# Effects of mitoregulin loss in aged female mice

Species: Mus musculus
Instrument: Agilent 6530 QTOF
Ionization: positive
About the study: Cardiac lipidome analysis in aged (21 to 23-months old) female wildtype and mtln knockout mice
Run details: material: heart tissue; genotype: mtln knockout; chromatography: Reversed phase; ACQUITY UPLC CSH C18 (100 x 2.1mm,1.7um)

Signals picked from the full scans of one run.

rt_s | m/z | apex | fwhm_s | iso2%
885 | 1192.053 | 2.0e3 | 3 | 59
885 | 1054.979 | 2.0e4 | 6 | -
885 | 979.916 | 3.9e3 | 8 | -
885 | 1297.197 | 1.7e3 | 7 | 44
886 | 1068.994 | 1.7e4 | 6 | -
886 | 966.890 | 1.4e4 | 9 | -
886 | 940.871 | 1.1e4 | 9 | -
886 | 1059.001 | 9.7e3 | 16 | 48
886 | 1050.975 | 4.2e3 | 9 | -
886 | 855.758 | 3.9e3 | 14 | -
886 | 1024.957 | 3.6e3 | 6 | -
886 | 317.324 | 2.3e3 | 54 | -
886 | 796.746 | 1.9e3 | 5 | -
886 | 766.583 | 1.8e3 | 18 | -
887 | 1010.918 | 1.5e4 | 7 | -
887 | 304.132 | 4.6e3 | 23 | -
887 | 289.114 | 3.3e3 | 23 | -
887 | 1080.991 | 3.3e3 | 11 | -
887 | 832.805 | 3.2e3 | 3 | -
887 | 806.573 | 3.1e3 | 35 | -
887 | 1104.972 | 2.7e3 | 4 | -
887 | 805.740 | 2.2e3 | 12 | -
887 | 795.758 | 1.9e3 | 8 | -
887 | 796.752 | 1.8e3 | 16 | -
888 | 391.285 | 4.4e3 | 37 | -
888 | 1095.004 | 3.1e3 | 9 | -
888 | 835.620 | 2.1e3 | 11 | -
888 | 844.765 | 2.1e3 | 17 | -
888 | 1119.009 | 1.8e3 | 10 | -
888 | 806.759 | 1.7e3 | 13 | -
888 | 288.290 | 2.1e4 | 128 | -
888 | 864.840 | 1.6e4 | 4 | 25
888 | 921.864 | 1.2e4 | 4 | -
888 | 872.778 | 5.9e3 | 33 | -
888 | 895.819 | 5.0e3 | 6 | -
888 | 1181.049 | 3.9e3 | 6 | -
888 | 1155.038 | 3.1e3 | 4 | -
888 | 807.758 | 2.7e3 | 11 | -
888 | 1107.009 | 1.9e3 | 12 | -
889 | 916.873 | 1.8e4 | 5 | -
